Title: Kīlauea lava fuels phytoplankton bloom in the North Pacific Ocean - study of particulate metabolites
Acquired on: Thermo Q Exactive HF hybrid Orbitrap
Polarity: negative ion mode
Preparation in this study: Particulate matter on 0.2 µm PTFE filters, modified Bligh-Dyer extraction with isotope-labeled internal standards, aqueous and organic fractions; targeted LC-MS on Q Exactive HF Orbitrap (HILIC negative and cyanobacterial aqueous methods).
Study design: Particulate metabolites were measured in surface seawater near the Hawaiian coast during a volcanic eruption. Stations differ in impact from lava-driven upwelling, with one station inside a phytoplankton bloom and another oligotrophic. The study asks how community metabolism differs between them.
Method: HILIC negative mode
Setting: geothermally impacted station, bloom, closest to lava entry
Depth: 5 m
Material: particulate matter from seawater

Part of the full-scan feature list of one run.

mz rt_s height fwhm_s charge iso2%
180.0443 596 6.6e4 8 - -
197.0679 596 5.4e4 45 - -
182.8562 596 5.1e4 25 - -
149.0083 596 4.5e4 6 - -
315.9058 596 3.6e4 14 - -
202.8281 597 8.3e4 35 - -
173.9569 597 6.5e4 44 - -
156.9902 597 4.7e4 9 - -
78.9657 597 2.7e4 6 - -
371.8690 598 7.6e4 38 - -
372.8663 598 5.5e4 34 - -
84.0079 598 4.7e4 35 - -
94.9560 598 4.4e4 34 - -
269.9010 598 3.7e4 10 - -
146.0814 598 3.6e4 5 - -
230.9146 599 1.8e5 21 - -
424.8570 599 6.8e4 31 - -
152.8713 599 4.4e4 11 - -
173.8282 599 4.4e4 17 - -
83.0239 600 2.1e5 8 - -
346.8799 600 1.0e5 36 - -
61.0272 600 6.1e4 21 - -
91.0290 600 5.3e4 7 - -
412.8258 600 4.6e4 26 - -
196.0741 600 3.8e4 7 - -
128.0343 600 3.6e4 8 - -
229.0722 600 3.5e4 8 - -
189.0768 600 2.8e4 9 - -
228.9174 600 2.7e5 21 - -
442.8674 600 1.2e5 25 - -
270.8989 600 7.8e4 42 - -
294.8887 600 6.3e4 31 - -
444.8650 600 6.1e4 25 - -
260.9184 601 5.0e4 20 - -
174.9542 601 4.6e4 21 - -
174.0767 601 3.5e4 12 - -
310.9026 602 3.5e5 42 - -
60.9831 602 2.3e5 16 - -
366.8866 602 2.3e5 35 - -
187.0971 602 2.3e5 9 - -
96.9210 602 2.2e5 74 - -
268.9019 602 1.9e5 35 - -
430.8360 602 9.8e4 29 - -
176.8583 602 5.5e4 26 - -
197.9576 602 5.3e4 55 - -
413.9172 602 4.7e4 9 - -
249.0576 602 4.4e4 12 - -
60.9747 602 3.4e4 19 - -
147.0291 602 2.7e4 6 - -
233.9243 603 3.1e5 45 - -
370.8694 603 3.1e5 37 - -
293.8916 603 7.9e4 39 - -
137.9397 603 6.7e4 44 - -
415.9137 603 5.6e4 7 - -
352.8587 603 5.4e4 32 - -
111.9258 603 4.4e4 17 - -
337.8990 603 4.4e4 15 - -
129.0548 603 3.5e4 8 - -
131.0454 603 2.4e4 6 - -
60.9823 604 1.6e5 6 - -
180.8591 604 9.7e4 61 - -
88.0393 604 5.9e4 14 - -
182.8611 604 4.4e4 30 - -
97.9720 604 4.2e4 24 - -
98.0237 604 3.6e4 23 - -
127.0503 605 1.5e5 20 - -
239.9876 605 3.2e4 8 - -
114.9007 606 1.0e5 47 - -
508.8137 606 5.8e4 22 - -
180.0792 606 5.2e4 6 - -
61.1145 607 1.3e5 6 - -
108.9009 607 7.1e4 81 - -
227.7774 607 5.9e4 18 - -
311.1616 607 3.3e4 11 - -
214.0810 608 7.3e4 20 - -
188.8188 608 3.3e4 21 - -
128.8995 609 2.7e5 57 - -
114.9353 609 2.5e5 39 - -
136.9905 609 3.8e4 8 - -
135.9442 610 1.5e5 70 - -
212.9478 610 1.4e5 12 - -
194.8036 610 6.6e4 24 - -
101.0233 610 5.7e4 27 - -
156.0011 610 4.2e4 12 - -
116.8985 610 3.8e4 12 - -
180.8550 610 3.8e4 7 - -
175.0719 610 3.7e4 21 - -
113.0234 610 3.1e4 12 - -
156.9970 611 2.0e5 15 - -
107.0352 611 1.5e5 6 - -
60.8696 611 1.3e5 7 - -
145.0610 611 1.1e5 15 - -
79.9562 611 9.4e4 16 - -
214.9450 611 7.2e4 18 - -
132.0558 611 7.1e4 6 - -
109.0397 611 6.6e4 6 - -
550.7703 611 5.1e4 20 - -
145.0511 611 5.0e4 6 - -
338.0063 611 3.7e4 9 - -
346.8913 611 3.2e4 5 - -
150.0552 613 1.7e5 9 - -
182.0817 613 7.3e4 7 - -
226.0721 613 6.4e4 9 - -
114.9193 613 5.9e4 37 - -
270.1119 613 3.7e4 6 - -
272.0895 613 3.0e4 7 - -
151.0393 613 2.6e4 31 - -
128.0344 613 2.4e4 7 - -
152.8713 613 2.3e4 28 - -
396.8658 613 2.3e4 7 - -
204.0876 613 5.5e4 10 - -
417.9111 613 3.3e4 11 - -
156.9114 613 2.6e4 12 - -
200.0926 614 7.0e4 8 - -
250.0499 614 3.7e4 28 - -
171.0769 614 2.4e4 10 - -
174.0766 615 2.2e4 9 - -
235.9214 615 2.2e4 8 - -
368.8839 615 1.8e4 9 - -
168.0330 616 1.8e5 8 - -
106.9798 616 7.9e4 9 - -
245.0434 616 4.1e4 24 - -
413.9169 616 3.6e4 7 - -
174.9542 616 3.4e4 12 - -
192.8056 616 3.0e4 9 - -
359.9521 616 3.0e4 17 - -
199.9536 616 2.8e4 6 - -
199.1701 617 2.9e4 13 - -
129.0548 617 2.7e4 12 - -
194.9055 618 2.9e4 20 - -
98.9729 618 2.7e4 26 - -
60.9831 619 1.1e5 12 - -
173.0925 619 4.1e4 9 - -
168.0495 619 3.5e4 25 - -
357.8356 619 2.2e4 10 - -
106.0400 620 3.5e5 5 - -
193.8129 620 6.4e4 4 - -
198.0604 620 3.1e4 28 - -
155.9462 620 3.1e4 8 - -
109.0396 620 2.2e4 10 - -
173.8283 620 1.8e4 17 - -
157.0612 621 3.5e4 8 - -
285.0459 621 3.4e4 10 - -
140.8716 621 2.0e4 17 - -
312.7292 622 2.6e4 4 - -
61.0360 622 2.4e4 13 - -
172.8411 622 2.3e4 14 - -
137.9858 622 2.0e4 15 - -
102.0548 622 1.6e4 7 - -
216.0987 623 3.5e4 21 - -
152.0015 623 3.0e4 21 - -
215.0561 623 2.7e4 22 - -
99.9691 623 1.8e4 12 - -
181.0713 624 1.6e5 19 - -
60.8705 625 5.7e4 7 - -
346.8913 625 2.1e4 4 - -
60.9746 625 2.0e4 8 - -
143.0452 625 1.7e4 8 - -
443.8669 625 1.4e4 10 - -
98.9057 625 1.3e4 8 - -
130.9563 627 3.0e4 22 - -
303.9803 627 2.1e4 8 - -
205.0830 627 1.8e4 13 - -
128.0343 627 1.7e4 14 - -
244.1671 627 1.7e4 10 - -
130.8603 627 1.7e4 16 - -
149.0447 628 3.0e4 11 - -
132.0557 628 3.0e4 10 - -
196.8012 628 2.4e4 21 - -
156.9435 628 2.0e4 14 - -
155.0107 629 4.7e4 11 - -
140.0014 629 4.3e4 12 - -
191.8160 629 2.1e4 6 - -
335.9026 629 2.1e4 11 - -
128.9182 629 1.7e4 10 - -
626.1576 629 1.7e4 16 - -
105.0182 630 6.5e4 8 - -
377.0864 630 2.4e4 13 - -
84.9895 630 2.2e4 43 - -
473.2835 630 1.5e4 12 - -
106.0400 631 2.0e5 4 - -
107.0352 631 5.0e4 8 - -
134.0350 631 2.1e4 9 - -
150.0010 631 2.0e4 28 - -
413.9167 631 1.9e4 19 - -
174.0767 631 1.7e4 9 - -
171.0660 631 1.6e4 11 - -
187.0608 632 5.5e4 11 - -
99.0077 632 3.2e4 25 - -
214.0797 632 2.7e4 6 - -
328.1692 632 2.2e4 24 - -
157.0501 632 1.6e4 19 - -
142.9720 633 1.5e5 10 - -
129.0184 633 3.3e4 12 - -
214.0819 633 2.5e4 7 - -
175.0718 633 1.5e4 11 - -
94.9559 633 1.1e4 6 - -
96.9590 633 5.8e4 10 - -
195.0509 633 1.6e4 7 - -
287.1255 634 6.6e4 11 - -
